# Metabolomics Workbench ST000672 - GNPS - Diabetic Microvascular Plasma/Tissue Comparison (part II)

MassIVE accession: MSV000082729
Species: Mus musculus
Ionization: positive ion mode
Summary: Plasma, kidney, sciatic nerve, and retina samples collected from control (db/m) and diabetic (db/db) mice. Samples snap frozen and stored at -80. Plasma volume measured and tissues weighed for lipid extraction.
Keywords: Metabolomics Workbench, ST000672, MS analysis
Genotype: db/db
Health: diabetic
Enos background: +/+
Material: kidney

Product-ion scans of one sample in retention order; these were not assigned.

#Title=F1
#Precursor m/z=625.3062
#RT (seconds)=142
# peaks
104.1078 [3]
162.9467 [3]
184.0734 [5]
343.1951 [3]
503.2305 [2]
506.3572 [4]
524.3729 [43]
525.3817 [12]
526.3654 [3]
563.3427 [3]
566.2311 [2]
593.8333 [2]
623.3754 [4]
625.3104 [100]

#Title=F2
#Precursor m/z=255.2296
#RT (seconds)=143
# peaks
55.0588 [28]
57.0709 [11]
81.0717 [14]
83.0914 [41]
84.0810 [41]
97.0638 [96]
107.0905 [8]
108.0799 [31]
121.1025 [50]
123.1120 [25]
153.0759 [19]
173.1398 [20]
195.0809 [21]
213.1203 [33]
219.2138 [100]
237.2233 [86]
238.1741 [46]
255.2334 [77]

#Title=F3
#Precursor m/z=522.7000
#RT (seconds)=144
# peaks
88.1178 [5]
100.1151 [5]
104.1086 [24]
118.9200 [4]
136.9317 [14]
174.9426 [5]
184.0706 [46]
192.9595 [10]
323.2104 [6]
459.1950 [17]
459.2166 [100]
460.2326 [29]
477.2276 [43]
491.7938 [33]
492.2999 [44]
500.7982 [40]
501.2971 [55]
506.3396 [3]
506.3506 [13]
506.3654 [23]
507.3400 [3]
520.2643 [12]

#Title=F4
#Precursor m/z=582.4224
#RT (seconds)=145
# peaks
104.1082 [2]
184.0729 [11]
506.3569 [8]
524.3682 [100]
582.4211 [12]

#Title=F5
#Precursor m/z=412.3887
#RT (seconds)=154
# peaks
59.0631 [35]
81.0730 [1]
83.0872 [2]
88.1136 [9]
100.1135 [31]
102.1274 [1]
129.0949 [1]
171.0855 [2]
311.1779 [2]
311.2190 [2]
325.2172 [4]
325.2881 [4]
337.3057 [1]
352.2165 [1]
353.2682 [5]
377.3358 [9]
394.3652 [4]
395.1911 [2]
395.2598 [3]
395.3223 [2]
395.3500 [13]
412.3896 [100]

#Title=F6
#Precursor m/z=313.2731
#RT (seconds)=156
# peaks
57.0735 [3]
65.0389 [2]
71.0883 [2]
81.0705 [1]
83.0879 [1]
91.0560 [29]
95.0831 [1]
122.0687 [1]
149.0235 [39]
183.1006 [2]
195.1036 [1]
205.0856 [8]
205.1005 [1]
221.2150 [1]
239.0608 [1]
239.2453 [1]
257.2457 [3]
295.1806 [1]
295.3063 [2]
296.2624 [1]
313.2724 [100]

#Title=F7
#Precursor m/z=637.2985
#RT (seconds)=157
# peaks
239.0385 [1]
337.0205 [4]
353.2662 [1]
355.2717 [1]
393.0818 [5]
469.1068 [2]
469.1242 [2]
525.1755 [13]
581.2396 [41]
637.2963 [100]

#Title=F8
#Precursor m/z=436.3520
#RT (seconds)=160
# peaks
86.0992 [2]
100.1106 [2]
124.9999 [3]
149.0225 [6]
167.0367 [2]
181.0301 [2]
184.0725 [2]
213.9280 [2]
279.1595 [3]
309.2266 [1]
347.2246 [2]
353.2180 [3]
354.2693 [7]
376.2574 [2]
383.3179 [1]
391.2845 [12]
391.3196 [2]
418.3404 [2]
419.2104 [2]
419.2493 [6]
419.3147 [3]
436.3525 [100]

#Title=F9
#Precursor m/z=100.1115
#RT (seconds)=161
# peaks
53.0422 [4]
55.0580 [100]
55.0841 [2]
58.0695 [3]
83.0885 [83]
100.1144 [91]

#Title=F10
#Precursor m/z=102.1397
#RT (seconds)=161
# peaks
57.0723 [2]
58.0674 [5]
60.0476 [100]
60.0841 [82]
84.0842 [2]

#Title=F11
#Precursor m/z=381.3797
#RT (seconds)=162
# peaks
55.0592 [7]
59.0618 [5]
71.0887 [3]
83.0888 [13]
88.1166 [7]
95.0871 [4]
100.1129 [100]
111.1175 [3]
151.1673 [5]
195.1305 [7]
196.1314 [3]
207.1109 [4]
222.1105 [5]
252.0522 [4]
260.9559 [26]
279.0902 [8]
321.2147 [70]
323.2425 [4]
363.3026 [23]
364.3099 [5]
364.3530 [9]
381.3740 [19]

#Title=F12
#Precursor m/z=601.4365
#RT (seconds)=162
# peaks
89.0582 [4]
133.0863 [11]
155.1876 [2]
177.1165 [5]
221.1419 [3]
243.1545 [2]
265.1531 [3]
271.1169 [3]
283.1783 [2]
357.3446 [3]
415.2500 [4]
415.2669 [2]
416.2510 [7]
472.2781 [2]
481.2182 [9]
481.2268 [2]
539.1651 [5]
584.4430 [2]
592.9166 [8]
592.9379 [3]
593.4203 [12]
601.4451 [100]

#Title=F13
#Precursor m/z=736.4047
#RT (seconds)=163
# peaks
100.1122 [7]
184.0739 [4]
379.2819 [57]
380.2800 [44]
380.3090 [2]
395.2513 [2]
455.2464 [3]
678.4572 [2]
692.3172 [3]
736.4116 [100]

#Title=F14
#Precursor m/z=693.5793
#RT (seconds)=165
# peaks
337.2927 [31]
362.3022 [3]
363.3080 [100]
379.2769 [3]
578.5286 [4]

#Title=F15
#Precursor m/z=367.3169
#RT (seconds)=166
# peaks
83.0896 [2]
88.1130 [10]
89.1199 [6]
201.0487 [6]
202.0489 [4]
223.0982 [2]
238.1471 [3]
239.1458 [2]
240.9872 [2]
252.1722 [2]
279.0913 [9]
280.0907 [23]
280.1788 [7]
280.1997 [14]
283.1891 [2]
284.1745 [10]
307.1653 [2]
307.1913 [2]
307.2098 [2]
325.1855 [3]
349.2448 [3]
367.3164 [100]

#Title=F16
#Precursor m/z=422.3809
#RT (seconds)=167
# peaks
71.0893 [3]
88.1140 [6]
89.0631 [9]
99.1140 [2]
133.0870 [6]
151.0967 [14]
319.2837 [100]
321.2053 [9]
327.0354 [2]
364.3235 [4]
381.2660 [4]
387.3323 [6]
405.3548 [38]
422.3805 [54]

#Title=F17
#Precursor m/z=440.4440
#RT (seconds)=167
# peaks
59.0672 [5]
88.1141 [100]
99.0429 [9]
100.1127 [9]
151.0167 [6]
175.0461 [9]
187.0192 [10]
239.1451 [12]
240.1487 [6]
306.2265 [5]
339.1982 [5]
353.1814 [5]
380.2640 [5]
381.2901 [8]
384.2067 [8]
405.3736 [24]
422.3306 [6]
422.3604 [6]
423.2261 [8]
423.3425 [11]
423.3769 [12]
440.4386 [72]

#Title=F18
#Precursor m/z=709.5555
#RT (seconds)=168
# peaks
184.0715 [3]
353.2638 [61]
379.2789 [100]
518.3984 [9]
527.2396 [5]
647.2847 [4]
649.1839 [3]
649.3655 [4]
709.5618 [18]

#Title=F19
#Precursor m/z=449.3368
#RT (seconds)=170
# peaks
59.0629 [30]
88.1139 [4]
184.0662 [2]
333.2785 [5]
347.2995 [2]
366.2163 [5]
366.2501 [20]
380.2874 [8]
449.3408 [100]

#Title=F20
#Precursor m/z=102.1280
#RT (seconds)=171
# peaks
57.0736 [1]
58.0676 [2]
60.0473 [35]
60.0843 [31]
102.1294 [100]

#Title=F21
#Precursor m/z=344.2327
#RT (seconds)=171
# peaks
88.1136 [2]
98.9846 [17]
133.0866 [3]
152.0616 [5]
153.0623 [2]
164.0029 [3]
174.0373 [5]
174.9931 [11]
198.9790 [2]
215.0279 [5]
233.0366 [3]
250.9924 [11]
251.0045 [5]
251.0456 [4]
327.0084 [40]
327.0774 [100]
327.1128 [4]
327.2011 [12]

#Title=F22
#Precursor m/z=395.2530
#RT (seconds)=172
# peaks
84.0866 [3]
85.0818 [1]
88.1108 [1]
196.1312 [1]
294.1859 [5]
308.1884 [6]
311.1445 [2]
312.1685 [1]
321.2074 [30]
321.2341 [5]
335.2260 [9]
335.2377 [3]
337.1864 [3]
353.2171 [1]
377.3419 [3]
378.3199 [2]
395.2542 [100]

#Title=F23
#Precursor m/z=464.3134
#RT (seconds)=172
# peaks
59.9954 [3]
74.0975 [5]
74.1044 [4]
88.1128 [32]
100.1168 [4]
107.9855 [6]
116.0562 [5]
171.1334 [6]
172.1164 [37]
223.0569 [4]
363.3111 [11]
377.2121 [13]
377.2205 [6]
379.2787 [16]
379.2993 [3]
379.3185 [6]
390.2222 [3]
404.1553 [12]
429.2971 [6]
447.1256 [18]
464.3177 [100]

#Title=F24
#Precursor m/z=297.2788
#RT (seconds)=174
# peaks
59.0622 [23]
84.0792 [40]
125.1051 [19]
126.1006 [22]
137.1335 [15]
150.0269 [21]
150.0388 [27]
157.1258 [49]
168.1188 [34]
195.9218 [24]
196.1392 [46]
197.1307 [24]
210.1600 [78]
210.1739 [19]
214.1503 [60]
214.1715 [25]
236.9995 [100]
237.1581 [27]
279.1172 [22]
279.1596 [22]
281.0517 [22]
297.2747 [41]

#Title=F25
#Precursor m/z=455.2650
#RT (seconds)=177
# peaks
59.0633 [8]
88.1193 [5]
89.1131 [4]
101.1100 [4]
321.2092 [78]
334.9654 [2]
395.2362 [4]
395.2550 [10]
455.2683 [100]

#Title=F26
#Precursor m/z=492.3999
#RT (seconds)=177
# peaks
60.0846 [5]
86.0957 [5]
88.1173 [7]
98.9812 [5]
102.1278 [100]
251.0428 [29]
251.0562 [19]
307.1062 [44]
320.3330 [20]
338.3348 [9]
363.1675 [97]
369.0127 [5]
379.2762 [7]
411.0944 [12]
419.2317 [5]
419.2415 [14]
419.2518 [14]
432.2942 [5]
433.2764 [7]
475.2939 [100]
475.3279 [8]
492.3978 [62]

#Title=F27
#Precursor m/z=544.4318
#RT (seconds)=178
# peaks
71.0899 [1]
88.1121 [10]
100.1154 [15]
102.1292 [28]
224.0228 [6]
227.0919 [1]
461.1932 [2]
482.2269 [2]
484.2079 [4]
484.2825 [9]
485.2583 [9]
485.3189 [6]
527.2801 [4]
544.4323 [100]

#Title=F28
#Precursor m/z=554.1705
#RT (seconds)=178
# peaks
73.0469 [3]
207.0334 [12]
223.0637 [26]
266.9986 [18]
281.0523 [27]
297.0738 [6]
297.0867 [2]
339.0430 [2]
341.0115 [3]
355.0698 [83]
371.0992 [100]
445.1125 [3]
519.1414 [2]
537.1400 [6]
537.1665 [3]
537.4368 [3]
554.1719 [38]

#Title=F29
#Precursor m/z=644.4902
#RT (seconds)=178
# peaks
89.0624 [1]
133.0860 [4]
133.0978 [1]
157.1180 [1]
177.1190 [1]
184.0801 [1]
221.1420 [1]
309.1848 [1]
353.2147 [1]
371.2013 [1]
371.2366 [1]
414.2669 [1]
415.2414 [1]
415.2543 [1]
459.2403 [1]
459.2803 [11]
459.3204 [1]
626.3747 [2]
627.4507 [1]
627.4748 [4]
644.4946 [100]

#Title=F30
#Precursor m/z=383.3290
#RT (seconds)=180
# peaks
88.1119 [2]
100.1117 [3]
309.2028 [2]
309.2181 [3]
323.2249 [96]
325.2797 [2]
341.2372 [2]
365.3387 [3]
366.3414 [3]
383.3268 [100]

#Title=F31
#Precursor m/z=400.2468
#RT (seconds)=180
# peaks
81.0724 [5]
88.0775 [8]
88.1132 [100]
95.0892 [8]
121.0664 [5]
151.1471 [5]
165.0883 [4]
193.1930 [4]
207.2089 [4]
220.9106 [4]
257.9626 [4]
271.1560 [27]
273.2640 [9]
291.2702 [32]
299.1490 [6]
339.9706 [9]
365.3065 [33]
365.3418 [13]
383.2734 [19]
383.3166 [25]
383.3579 [8]
400.2475 [95]

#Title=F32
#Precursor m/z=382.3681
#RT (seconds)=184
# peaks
81.0760 [7]
83.0904 [8]
88.1153 [3]
100.1131 [70]
109.1076 [5]
123.0869 [3]
123.1209 [3]
151.1479 [4]
212.1333 [3]
213.1288 [2]
322.1999 [7]
322.2455 [4]
323.2248 [100]
324.2244 [18]
340.1887 [14]
341.2347 [11]
365.3095 [10]
365.3486 [53]
382.3630 [60]

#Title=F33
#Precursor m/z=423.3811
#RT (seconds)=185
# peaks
84.0831 [10]
123.1231 [13]
156.9757 [24]
170.9928 [13]
173.0097 [11]
185.0086 [20]
316.0040 [10]
323.2187 [26]
324.2234 [15]
341.1927 [83]
341.2211 [14]
363.0847 [9]
363.2210 [32]
381.2171 [16]
382.2269 [44]
382.2448 [19]
387.3645 [12]
405.2496 [12]
405.3716 [35]
406.3625 [18]
406.4030 [16]
423.3788 [100]

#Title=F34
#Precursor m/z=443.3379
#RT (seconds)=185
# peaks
309.2088 [28]
323.2244 [100]
341.2337 [3]
383.2478 [22]
443.3376 [3]

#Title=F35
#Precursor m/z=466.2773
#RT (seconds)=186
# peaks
104.0623 [2]
187.0273 [4]
204.0466 [7]
294.3142 [4]
300.1067 [2]
312.3223 [3]
314.1190 [3]
324.2282 [4]
365.2545 [2]
370.1760 [4]
382.1933 [2]
384.2000 [3]
396.1956 [2]
405.2296 [5]
406.2302 [18]
425.1902 [3]
431.2621 [6]
448.2971 [2]
448.3345 [2]
449.1986 [2]
449.3823 [11]
466.2791 [100]

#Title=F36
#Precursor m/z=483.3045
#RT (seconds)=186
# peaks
187.0205 [3]
204.0501 [5]
300.1039 [7]
314.1224 [3]
323.2191 [2]
342.1458 [3]
356.1663 [2]
370.1928 [3]
382.1732 [2]
384.2031 [4]
466.2752 [100]
483.3035 [18]

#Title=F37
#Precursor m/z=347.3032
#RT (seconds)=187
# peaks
71.0852 [3]
98.9862 [14]
167.9258 [25]
174.9889 [6]
182.9261 [6]
209.9458 [15]
246.1224 [7]
255.2587 [10]
269.9607 [14]
269.9793 [14]
306.2431 [11]
327.2929 [29]
329.2485 [19]
329.2891 [100]
329.3215 [11]
329.9955 [11]
330.0197 [55]

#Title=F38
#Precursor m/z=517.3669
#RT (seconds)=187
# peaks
59.0646 [3]
239.1271 [3]
239.2406 [7]
310.2772 [31]
316.2615 [3]
323.2170 [9]
335.1989 [3]
387.3049 [100]
457.2841 [6]
499.3546 [43]
517.3715 [79]

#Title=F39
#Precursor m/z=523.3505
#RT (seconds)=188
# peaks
178.9421 [1]
184.0819 [3]
197.0849 [14]
421.3607 [2]
463.2608 [4]
463.3459 [9]
467.2245 [4]
482.2110 [2]
491.3052 [4]
491.3396 [7]
505.3524 [6]
505.3889 [7]
523.3557 [100]

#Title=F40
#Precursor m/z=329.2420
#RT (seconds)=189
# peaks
59.0664 [1]
80.9762 [1]
98.9842 [12]
157.1035 [1]
165.0427 [1]
174.9918 [4]
176.9911 [2]
251.0017 [1]
251.0154 [2]
252.9970 [6]
255.2336 [1]
294.2108 [1]
294.2451 [1]
314.0862 [1]
329.2416 [100]

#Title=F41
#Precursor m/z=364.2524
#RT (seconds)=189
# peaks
57.0734 [4]
71.0867 [2]
81.0792 [2]
85.1018 [3]
95.0861 [6]
109.0931 [2]
111.1105 [4]
253.2507 [5]
254.2514 [9]
255.2568 [11]
255.2742 [4]
273.2690 [8]
323.2231 [54]
323.3086 [4]
327.2915 [6]
328.2998 [3]
329.2951 [100]
341.2438 [2]
347.3044 [69]

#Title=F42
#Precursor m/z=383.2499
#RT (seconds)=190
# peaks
323.2236 [100]
341.2292 [3]
383.2487 [42]

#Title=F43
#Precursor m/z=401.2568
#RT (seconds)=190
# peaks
59.0697 [10]
81.0709 [6]
88.1127 [8]
150.1354 [6]
156.0985 [8]
197.0562 [3]
226.1852 [7]
271.1560 [52]
274.2560 [15]
300.1675 [4]
312.2934 [66]
318.1415 [30]
318.1855 [12]
323.2319 [100]
341.0938 [12]
343.1995 [8]
364.8686 [13]
366.3010 [11]
366.3192 [9]
383.2397 [18]
383.3282 [60]
384.3139 [35]

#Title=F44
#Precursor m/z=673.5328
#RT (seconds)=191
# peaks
329.1560 [4]
329.2407 [100]
367.2786 [15]
389.2620 [5]
613.4965 [10]
673.5298 [56]

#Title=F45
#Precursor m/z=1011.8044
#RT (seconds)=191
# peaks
309.2111 [4]
383.2468 [2]
635.4840 [3]
653.4965 [3]
667.5149 [90]
727.5355 [11]
1011.8027 [100]

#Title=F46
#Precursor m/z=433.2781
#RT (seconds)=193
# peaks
88.1128 [1]
188.1083 [5]
203.1124 [2]
214.1203 [1]
216.1252 [3]
216.1382 [4]
216.1564 [2]
231.1542 [6]
258.1852 [1]
332.1656 [2]
333.1593 [1]
348.1895 [2]
361.1798 [1]
372.1944 [2]
373.2992 [1]
375.2037 [13]
376.2176 [2]
377.2281 [10]
416.2608 [1]
418.2444 [1]
418.2613 [3]
433.2835 [100]

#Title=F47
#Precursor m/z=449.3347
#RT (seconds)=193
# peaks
59.0630 [43]
104.9933 [2]
149.0225 [1]
315.2324 [1]
323.2263 [2]
364.2046 [1]
367.2794 [20]
376.3244 [1]
389.2550 [21]
389.3142 [1]
405.2546 [4]
432.2518 [1]
449.3355 [100]

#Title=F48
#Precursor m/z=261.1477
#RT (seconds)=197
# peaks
54.9882 [5]
98.9770 [100]
99.9785 [16]
99.9843 [6]
140.0034 [34]
141.0067 [20]
141.0377 [6]
158.9993 [21]
159.0323 [44]
159.9994 [34]
160.0364 [18]
177.0667 [10]
201.0271 [10]
226.1560 [18]
261.1480 [4]

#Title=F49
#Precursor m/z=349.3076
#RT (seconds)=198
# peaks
59.0612 [1]
59.0663 [1]
88.1146 [3]
98.9742 [1]
113.0630 [2]
153.0251 [2]
163.0844 [1]
182.0711 [2]
182.1026 [2]
266.1412 [3]
296.9015 [2]
296.9271 [1]
314.9467 [1]
331.9537 [2]
332.0051 [6]
332.2945 [1]
349.3086 [100]

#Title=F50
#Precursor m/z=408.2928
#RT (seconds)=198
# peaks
57.0720 [2]
71.0874 [4]
81.0720 [4]
95.0878 [2]
109.1021 [3]
113.1336 [3]
121.1013 [4]
133.0882 [2]
136.0437 [10]
137.1328 [2]
149.0227 [100]
149.1372 [3]
167.0329 [11]
191.1816 [2]
221.1772 [3]
250.1797 [2]
261.1410 [2]
273.2581 [4]
279.1600 [11]
349.2437 [2]
391.2819 [54]
408.2912 [67]

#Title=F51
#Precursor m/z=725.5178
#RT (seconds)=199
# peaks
89.0660 [2]
131.0694 [1]
133.0867 [3]
177.1109 [5]
221.1391 [2]
335.1221 [5]
341.3513 [2]
349.2509 [3]
385.3528 [2]
391.2879 [3]
392.2830 [3]
397.2295 [2]
413.2657 [6]
415.2651 [2]
415.2858 [1]
665.5414 [25]
666.4755 [3]
717.0110 [4]
717.0312 [6]
717.4892 [5]
717.5308 [2]
725.5143 [100]

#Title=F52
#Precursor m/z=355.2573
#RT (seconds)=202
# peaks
84.0845 [2]
88.1170 [2]
102.1307 [2]
130.8869 [2]
165.0676 [4]
166.0725 [3]
190.9011 [2]
199.0759 [9]
216.8884 [2]
234.9030 [8]
234.9174 [2]
243.0590 [2]
254.1441 [2]
255.1238 [2]
271.9394 [2]
281.2108 [3]
293.9337 [2]
294.9211 [4]
295.1935 [9]
338.1582 [2]
338.3412 [6]
355.2564 [100]

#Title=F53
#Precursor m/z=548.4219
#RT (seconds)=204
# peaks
88.1120 [36]
105.1097 [14]
158.1380 [10]
173.1584 [20]
201.1140 [15]
273.1697 [12]
313.2341 [36]
317.1057 [40]
377.1104 [31]
414.2809 [60]
463.3508 [17]
471.2178 [29]
488.2286 [100]
489.2227 [18]
489.2538 [90]
507.2218 [30]
513.3433 [48]
530.3343 [12]
530.3619 [18]
531.3342 [18]
531.3604 [20]
539.9039 [33]

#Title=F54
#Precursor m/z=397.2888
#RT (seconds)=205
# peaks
88.1089 [3]
135.0802 [3]
155.0294 [9]
155.0438 [2]
173.0416 [14]
173.0667 [1]
228.1546 [4]
256.9576 [1]
276.9489 [5]
285.1676 [10]
285.1916 [1]
339.1972 [4]
397.2927 [100]

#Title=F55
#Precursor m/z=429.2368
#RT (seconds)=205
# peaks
57.0704 [2]
88.1140 [10]
102.1322 [1]
308.9294 [1]
394.3700 [3]
411.2642 [5]
411.2850 [9]
411.2975 [8]
429.2377 [100]

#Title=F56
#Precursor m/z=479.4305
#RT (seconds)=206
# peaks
88.1137 [100]
89.1168 [23]

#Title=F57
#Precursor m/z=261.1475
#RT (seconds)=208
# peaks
54.9871 [6]
55.0562 [6]
88.1129 [4]
98.9768 [100]
99.9808 [34]
140.0014 [35]
141.0087 [12]
141.0367 [24]
158.9995 [26]
159.0342 [9]
159.0449 [3]
160.0379 [46]
178.0629 [14]
201.0224 [5]
201.0616 [53]
219.0832 [4]

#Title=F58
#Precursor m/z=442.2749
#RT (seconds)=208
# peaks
88.1076 [6]
88.1201 [4]
100.1152 [8]
102.1282 [11]
111.0942 [2]
145.0846 [11]
217.9249 [6]
382.2523 [37]
389.3664 [3]
407.3111 [37]
407.3805 [3]
407.3976 [3]
422.2735 [3]
424.3716 [6]
425.3628 [28]
442.2705 [100]

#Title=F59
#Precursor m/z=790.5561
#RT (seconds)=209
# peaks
184.0732 [13]
400.3007 [1]
605.5391 [2]
649.5221 [1]
754.5259 [1]
772.5421 [18]
788.0132 [1]
790.5529 [100]

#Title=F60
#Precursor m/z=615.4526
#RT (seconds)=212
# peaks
59.0637 [1]
88.1150 [3]
89.0601 [3]
117.0870 [3]
133.0897 [6]
177.1161 [4]
178.1093 [3]
221.1347 [4]
490.8355 [3]
555.2489 [12]
571.2852 [3]
598.4555 [4]
606.9530 [14]
607.4316 [3]
607.4411 [9]
615.4451 [100]
